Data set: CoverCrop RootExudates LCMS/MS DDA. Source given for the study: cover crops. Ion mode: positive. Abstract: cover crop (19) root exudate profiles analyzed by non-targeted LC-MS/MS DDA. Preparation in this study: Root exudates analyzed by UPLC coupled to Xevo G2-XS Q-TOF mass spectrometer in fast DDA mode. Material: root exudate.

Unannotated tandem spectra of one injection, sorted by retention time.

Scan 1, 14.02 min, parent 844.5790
321.232 4; 598.425 4; 645.467 5; 681.761 4; 783.754 8; 802.937 4; 816.544 7; 829.824 4; 834.875 5; 844.575 100

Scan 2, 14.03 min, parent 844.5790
575.481 3; 685.449 3; 687.180 3; 844.572 100

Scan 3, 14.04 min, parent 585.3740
74.087 67; 133.083 54; 226.157 46; 249.126 51; 266.173 100; 281.149 85; 351.198 59; 357.226 54; 420.205 69; 545.454 64; 585.371 97

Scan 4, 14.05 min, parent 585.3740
123.120 39; 175.101 50; 177.109 46; 195.128 35; 260.161 72; 297.175 33; 336.283 100; 343.230 35; 463.180 33

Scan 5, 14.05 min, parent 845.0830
155.188 5; 295.112 2; 312.270 2; 440.107 2; 513.329 2; 573.498 2; 653.545 2; 703.487 2; 771.569 4; 785.550 3; 810.573 3; 827.615 3; 842.516 2; 845.081 100

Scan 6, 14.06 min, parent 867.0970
179.139 2; 429.303 3; 540.285 4; 579.535 6; 617.827 3; 805.365 3; 867.100 100

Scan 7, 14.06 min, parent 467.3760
89.058 64; 89.064 36; 95.092 100; 133.085 91; 217.187 39; 285.074 39; 365.203 50; 427.295 48; 427.398 54

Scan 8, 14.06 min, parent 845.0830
124.127 2; 173.093 2; 428.345 3; 541.215 2; 561.922 1; 603.914 3; 698.951 2; 722.958 2; 761.122 2; 771.575 2; 799.617 1; 809.551 2; 827.487 1; 845.083 100

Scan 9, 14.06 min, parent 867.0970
109.028 10; 341.340 6; 705.925 5; 741.537 5; 795.518 5; 804.504 5; 821.738 8; 825.547 5; 840.708 5; 867.093 100

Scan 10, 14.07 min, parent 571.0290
57.071 43; 133.084 38; 217.170 60; 224.996 72; 281.251 47; 361.765 38; 371.227 100; 383.177 51; 408.050 38; 409.108 51; 554.307 64

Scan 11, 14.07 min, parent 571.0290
133.087 26; 296.252 26; 299.293 29; 316.292 42; 371.231 29; 400.237 30; 447.107 71; 511.501 33; 527.480 100

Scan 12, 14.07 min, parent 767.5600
214.148 6; 235.161 6; 263.077 5; 341.049 5; 539.934 7; 551.501 5; 681.984 6; 727.970 6; 729.440 5; 767.567 100

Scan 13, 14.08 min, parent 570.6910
82.070 40; 89.060 47; 133.088 49; 177.101 40; 177.114 58; 207.086 82; 213.189 56; 295.041 49; 371.225 96; 386.388 69; 441.932 42; 484.471 62; 489.488 40; 496.493 100; 525.735 53; 553.531 40

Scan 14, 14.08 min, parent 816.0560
64.981 6; 593.411 4; 593.495 7; 669.857 4; 768.544 4; 816.059 100

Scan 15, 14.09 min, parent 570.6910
71.083 34; 89.059 100; 129.107 38; 133.089 34; 239.149 44; 317.318 31; 334.224 25; 349.201 28; 355.120 27; 371.228 31; 388.766 34; 428.140 32; 437.144 48; 458.388 39; 512.360 54; 552.530 25

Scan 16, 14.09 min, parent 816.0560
119.090 6; 223.095 6; 350.151 6; 468.126 7; 519.257 5; 573.618 8; 697.487 6; 724.474 6; 778.571 5; 816.062 100

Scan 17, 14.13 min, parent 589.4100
124.122 60; 211.215 75; 275.158 33; 347.042 68; 409.259 49; 511.707 100; 531.792 32; 584.382 35

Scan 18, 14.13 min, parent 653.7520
123.117 53; 241.121 55; 305.246 73; 337.205 100; 355.050 48; 369.230 48; 379.107 45; 415.242 53; 590.176 45; 591.500 100; 601.520 50

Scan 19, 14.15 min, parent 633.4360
131.038 57; 227.196 41; 233.078 61; 380.239 37; 480.958 100; 487.327 41; 549.259 51

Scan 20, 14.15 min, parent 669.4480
159.138 50; 250.912 82; 305.277 47; 340.216 53; 354.969 65; 361.257 47; 441.294 50; 460.422 100; 491.370 45; 526.141 60; 545.370 53; 571.468 72; 632.497 100; 633.508 57

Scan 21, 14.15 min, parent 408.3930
117.961 6; 163.101 6; 317.180 15; 326.340 100; 326.352 52; 327.332 5; 327.341 7; 353.241 5; 362.387 7

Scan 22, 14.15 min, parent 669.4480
111.123 74; 124.083 39; 161.009 37; 249.063 32; 282.185 76; 339.939 55; 406.403 34; 432.988 34; 522.295 32; 572.711 100; 588.979 32; 604.425 31; 611.145 82

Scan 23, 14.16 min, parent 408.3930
197.193 6; 232.221 4; 278.154 6; 293.155 5; 326.343 100; 327.332 4; 327.348 13; 340.957 3

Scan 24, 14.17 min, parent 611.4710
93.931 45; 189.143 92; 314.202 45; 338.208 38; 530.956 66; 566.580 49; 568.533 100; 570.341 43

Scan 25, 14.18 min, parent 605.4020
181.196 86; 199.172 76; 216.991 88; 227.068 48; 263.097 62; 389.249 48; 478.978 45; 513.224 100; 532.368 43; 593.950 48

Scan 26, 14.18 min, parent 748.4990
210.153 4; 238.169 5; 373.252 6; 377.213 4; 411.297 4; 493.366 6; 524.856 5; 663.446 4; 663.506 4; 686.392 5; 720.455 5; 748.509 100

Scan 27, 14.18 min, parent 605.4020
149.089 12; 152.154 11; 222.222 10; 283.270 13; 305.316 8; 320.259 8; 327.132 9; 563.370 9; 605.405 100

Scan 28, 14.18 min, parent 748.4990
298.262 18; 549.396 12; 600.386 11; 675.474 25; 700.476 19; 707.521 36; 740.718 16; 748.498 100

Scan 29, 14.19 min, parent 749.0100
195.104 7; 233.045 9; 263.164 5; 373.246 7; 416.059 6; 421.292 4; 493.415 4; 629.560 4; 668.938 4; 686.370 5; 740.490 6; 749.020 100

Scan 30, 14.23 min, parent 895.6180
550.352 6; 593.511 26; 695.251 7; 836.250 8; 855.002 7; 895.624 100

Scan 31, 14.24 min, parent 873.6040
443.939 5; 589.405 6; 600.453 5; 603.422 5; 659.494 7; 673.537 6; 726.947 5; 827.703 6; 828.510 5; 837.826 5; 845.617 19; 845.653 15; 873.606 100

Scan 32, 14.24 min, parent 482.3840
107.075 5; 133.082 3; 133.088 4; 171.007 3; 177.117 13; 254.194 3; 283.190 7; 291.164 4; 338.248 3; 357.148 3; 441.300 100; 442.296 23

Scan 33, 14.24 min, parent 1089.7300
214.129 7; 317.133 9; 371.105 5; 703.489 9; 846.126 21; 861.547 6; 881.832 6; 890.743 6; 917.640 5; 935.688 6; 1073.374 6; 1089.719 100

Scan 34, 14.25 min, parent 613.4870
88.047 27; 89.058 45; 133.088 67; 190.130 39; 322.130 33; 342.124 50; 350.157 52; 353.225 29; 378.234 36; 415.251 100

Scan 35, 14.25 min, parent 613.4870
131.083 45; 133.086 100; 177.113 95; 309.193 47; 389.730 82; 415.247 53; 444.386 55; 497.175 58; 555.472 60; 573.474 58; 584.286 50; 595.330 53

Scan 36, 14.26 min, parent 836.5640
139.145 5; 141.171 9; 173.095 4; 233.174 6; 243.180 6; 462.291 5; 553.120 4; 721.340 4; 734.985 7; 756.818 8; 791.513 5; 795.929 5; 836.571 100

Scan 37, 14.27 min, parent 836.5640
69.041 6; 155.096 8; 208.130 6; 355.172 15; 405.327 5; 412.967 7; 475.374 5; 479.305 7; 489.068 5; 574.507 7; 648.436 6; 668.374 6; 754.978 6; 795.567 6; 836.567 100

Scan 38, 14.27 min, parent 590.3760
170.089 32; 188.066 32; 307.261 34; 417.449 43; 418.264 32; 427.046 39; 432.394 73; 471.014 34; 550.956 43; 554.363 100; 584.295 36

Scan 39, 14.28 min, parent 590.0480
142.124 44; 255.234 51; 319.077 44; 325.273 46; 403.117 78; 405.210 100; 555.511 51

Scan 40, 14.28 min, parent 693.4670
215.090 55; 241.228 51; 263.037 28; 398.238 28; 416.327 58; 464.112 31; 473.342 28; 508.996 31; 550.391 31; 590.199 69; 658.471 100; 672.993 38

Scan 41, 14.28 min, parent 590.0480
122.067 4; 127.083 9; 182.152 3; 193.050 4; 266.139 3; 407.345 3; 497.498 5; 520.013 4; 548.774 5; 555.893 3; 590.056 100

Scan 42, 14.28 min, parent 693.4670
219.045 40; 327.262 38; 343.094 38; 349.208 100; 546.508 42; 562.582 42; 564.190 52; 571.932 40; 614.503 86

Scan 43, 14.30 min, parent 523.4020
139.134 52; 251.134 43; 254.248 95; 268.264 100; 282.299 60; 323.120 50; 405.274 60; 477.324 43; 483.355 50; 496.244 48; 505.352 48

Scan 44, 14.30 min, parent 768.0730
173.120 7; 221.133 5; 291.214 6; 311.259 7; 412.200 8; 428.896 6; 497.162 5; 531.394 7; 581.548 10; 600.372 6; 678.014 5; 684.451 7; 687.523 6; 708.938 7; 727.009 5; 727.505 6; 743.107 5; 768.071 100

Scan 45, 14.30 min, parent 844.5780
215.145 3; 295.107 3; 355.191 2; 519.509 2; 520.421 2; 692.934 2; 699.154 3; 740.007 2; 784.506 3; 803.426 2; 803.507 2; 805.320 3; 829.105 2; 844.581 100

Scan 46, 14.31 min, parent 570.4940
89.066 55; 133.084 100; 177.110 41; 257.152 69; 412.266 30; 450.209 31

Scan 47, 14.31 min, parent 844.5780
129.107 4; 179.117 5; 357.193 3; 413.871 3; 531.470 3; 556.486 3; 670.056 3; 828.437 3; 844.574 100

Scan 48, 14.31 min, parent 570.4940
117.094 31; 133.087 100; 177.113 22; 283.172 29; 286.185 21; 320.212 25; 489.446 20

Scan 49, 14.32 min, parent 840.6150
81.035 10; 157.103 9; 157.125 12; 175.129 13; 186.125 11; 234.171 9; 291.274 9; 311.258 10; 360.258 12; 389.270 10; 471.810 18; 477.256 11; 623.445 10; 629.856 9; 653.431 16; 804.598 9; 813.555 9; 840.620 100

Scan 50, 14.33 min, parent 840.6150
108.087 61; 215.152 58; 264.267 55; 309.168 79; 366.255 61; 664.477 94; 668.455 100; 679.473 85; 737.493 73

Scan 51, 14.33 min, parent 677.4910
101.093 6; 169.059 6; 419.118 5; 509.777 7; 593.904 16; 642.468 5; 650.804 5; 656.909 6; 677.488 100

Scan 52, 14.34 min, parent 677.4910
127.077 3; 151.095 5; 241.220 4; 305.247 3; 449.302 5; 532.432 3; 533.386 6; 556.536 3; 580.387 4; 584.426 6; 636.986 6; 660.643 3; 677.500 100

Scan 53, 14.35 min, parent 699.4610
238.139 100; 283.263 96; 394.293 83; 417.244 83; 612.383 87; 618.966 75; 628.885 87; 659.929 83; 681.662 87

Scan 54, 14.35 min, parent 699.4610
115.070 5; 317.211 5; 410.447 6; 427.300 5; 468.297 7; 582.128 5; 614.488 5; 632.824 6; 664.585 8; 699.467 100

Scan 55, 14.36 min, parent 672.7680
139.035 5; 165.087 5; 186.126 8; 264.165 10; 277.179 7; 407.111 5; 427.309 5; 494.296 6; 597.320 7; 626.585 5; 630.425 5; 672.771 100

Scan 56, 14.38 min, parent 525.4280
89.064 41; 133.087 100; 206.131 23; 240.150 23; 435.276 25; 484.276 24; 485.076 40

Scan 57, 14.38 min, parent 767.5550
159.969 48; 198.987 36; 205.135 33; 293.166 27; 339.015 35; 339.268 51; 341.194 56; 509.141 33; 527.430 31; 562.381 33; 568.859 35; 592.516 28; 662.445 24; 663.969 56; 716.547 28; 739.408 28; 751.509 43; 767.550 100

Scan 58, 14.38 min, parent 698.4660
273.072 73; 287.139 83; 459.334 100; 503.325 63; 599.477 80; 651.544 67; 653.557 93; 672.330 80

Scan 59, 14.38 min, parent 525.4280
133.079 34; 177.110 38; 195.177 36; 241.018 34; 267.142 68; 273.111 34; 277.131 38; 283.180 100; 327.199 36; 368.806 38; 484.956 34; 485.352 53; 485.396 41; 490.420 38

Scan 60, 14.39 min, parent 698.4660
118.091 70; 255.134 76; 525.084 58; 590.396 100; 669.387 64

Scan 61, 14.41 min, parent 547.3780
71.078 4; 72.090 13; 97.105 16; 151.092 7; 193.013 5; 264.025 5; 265.262 5; 297.152 5; 305.137 100; 305.157 8; 305.204 4; 306.135 9; 306.161 7; 324.152 5; 421.338 5; 454.903 5; 505.512 6; 508.197 5

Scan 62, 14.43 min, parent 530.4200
90.975 64; 119.085 100; 122.033 71; 133.082 64; 255.007 64; 273.146 68; 390.121 75; 484.307 89; 490.304 100

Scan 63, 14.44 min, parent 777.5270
141.145 53; 223.069 38; 269.038 34; 281.061 33; 307.206 33; 325.225 33; 384.274 100; 461.327 36; 575.375 28; 619.416 36; 638.208 36; 678.641 33; 693.499 64; 714.483 34

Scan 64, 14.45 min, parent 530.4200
74.103 78; 191.086 50; 387.134 100; 447.274 36; 458.301 50; 489.199 40; 514.363 40; 530.420 92

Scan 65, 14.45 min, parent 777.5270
471.385 37; 557.119 35; 562.511 32; 577.338 39; 693.383 32; 693.489 33; 693.519 32; 694.510 49; 696.962 100; 756.527 95

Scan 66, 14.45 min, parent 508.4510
100.105 6; 111.044 5; 111.050 8; 128.071 32; 129.054 6; 132.078 5; 182.148 13; 203.159 9; 210.149 100; 211.149 5; 211.158 5; 228.151 5; 259.132 8; 263.053 5; 263.131 5; 450.330 10; 467.216 6; 468.209 8

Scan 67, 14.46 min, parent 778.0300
330.119 5; 336.870 4; 372.098 4; 404.999 4; 479.365 4; 541.396 6; 694.511 4; 715.482 8; 716.349 5; 732.500 6; 759.715 8; 764.882 6; 778.027 100

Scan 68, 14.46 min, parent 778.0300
176.028 7; 183.212 4; 355.066 4; 414.826 4; 447.283 7; 511.419 4; 522.498 4; 638.785 5; 658.444 4; 671.484 5; 693.500 5; 696.591 4; 696.955 4; 715.521 5; 736.953 4; 778.033 100

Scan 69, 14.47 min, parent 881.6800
59.054 59; 117.089 100; 121.066 35; 233.184 53; 284.709 43; 290.821 37; 300.225 35; 360.730 53; 369.360 37; 485.092 39; 551.345 39; 688.651 94; 702.532 57; 725.030 55; 773.536 39; 842.002 35; 881.670 35

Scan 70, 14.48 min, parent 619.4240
203.068 37; 237.151 18; 263.201 16; 305.166 30; 321.238 100; 353.238 24; 375.236 16; 447.052 21; 451.332 15; 561.397 15; 562.396 17

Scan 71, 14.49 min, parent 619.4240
138.066 56; 147.029 82; 199.169 59; 247.083 56; 259.138 100; 337.118 53; 338.324 59; 390.204 62; 434.328 65; 461.323 56; 532.986 65; 534.197 94; 560.475 53; 561.349 56; 573.448 62; 579.384 59; 579.518 76

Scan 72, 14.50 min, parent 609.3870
122.034 71; 261.050 100; 355.067 53; 409.148 56; 569.380 56; 581.338 59; 582.356 59; 590.080 88

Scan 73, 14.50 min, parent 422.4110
89.065 15; 98.095 6; 177.119 11; 187.144 8; 193.051 7; 210.077 6; 256.268 9; 340.341 17; 340.361 100; 341.346 12; 341.362 21; 367.184 6; 381.168 6; 383.197 6

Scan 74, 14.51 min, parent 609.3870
544.333 25; 568.800 19; 569.355 22; 569.384 100; 604.569 67
